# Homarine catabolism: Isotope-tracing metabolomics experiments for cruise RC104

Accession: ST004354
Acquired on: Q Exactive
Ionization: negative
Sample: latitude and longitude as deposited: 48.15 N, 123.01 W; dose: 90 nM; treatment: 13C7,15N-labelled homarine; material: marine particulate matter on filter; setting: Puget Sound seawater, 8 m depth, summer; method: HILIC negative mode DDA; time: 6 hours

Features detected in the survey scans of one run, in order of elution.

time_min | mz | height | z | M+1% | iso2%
0.06 | 94.9641 | 1.1e5 | - | - | -
0.06 | 143.9145 | 3.9e4 | - | - | -
0.08 | 167.9307 | 9.9e4 | - | - | -
0.08 | 96.9343 | 5.4e4 | - | - | -
0.08 | 114.9005 | 2.9e4 | - | - | -
0.13 | 169.9278 | 3.0e4 | - | - | -
0.15 | 115.0500 | 1.3e4 | - | - | -
0.21 | 61.0257 | 1.5e4 | - | - | -
0.21 | 157.0100 | 1.5e4 | - | - | -
0.24 | 61.0008 | 9.9e4 | - | - | -
0.24 | 141.0002 | 8.6e4 | - | - | -
0.28 | 212.8767 | 1.4e4 | - | - | -
0.28 | 211.0664 | 1.3e4 | - | - | -
0.35 | 61.1149 | 8.1e4 | - | - | -
0.37 | 61.0167 | 2.0e4 | - | - | -
0.37 | 136.8620 | 1.3e4 | - | - | -
0.37 | 188.8966 | 1.3e4 | - | - | -
0.39 | 74.0234 | 1.5e4 | - | - | -
0.39 | 222.9142 | 1.3e4 | - | - | -
0.41 | 63.9994 | 3.1e4 | - | - | -
0.43 | 123.9008 | 6.8e4 | - | - | -
0.43 | 115.0055 | 1.6e4 | - | - | -
0.43 | 61.0263 | 1.5e4 | - | - | -
0.50 | 172.0618 | 1.9e4 | - | - | -
0.50 | 94.9125 | 1.6e4 | - | - | -
0.50 | 212.3612 | 1.2e4 | - | - | -
0.52 | 157.0509 | 4.5e4 | - | - | -
0.52 | 147.0665 | 4.5e4 | - | - | -
0.52 | 212.1304 | 3.8e4 | - | - | -
0.52 | 131.0351 | 3.5e4 | - | - | -
0.52 | 121.0395 | 2.3e4 | - | - | -
0.52 | 152.0455 | 1.7e4 | - | - | -
0.54 | 156.9954 | 1.3e4 | - | - | -
0.56 | 141.0002 | 8.3e4 | - | - | -
0.59 | 95.9844 | 1.8e4 | - | - | -
0.61 | 61.0021 | 1.8e4 | - | - | -
0.63 | 148.1120 | 5.0e4 | - | - | -
0.63 | 292.1916 | 3.1e4 | - | - | -
0.63 | 212.0255 | 1.9e4 | - | - | -
0.63 | 216.0766 | 1.3e4 | - | - | -
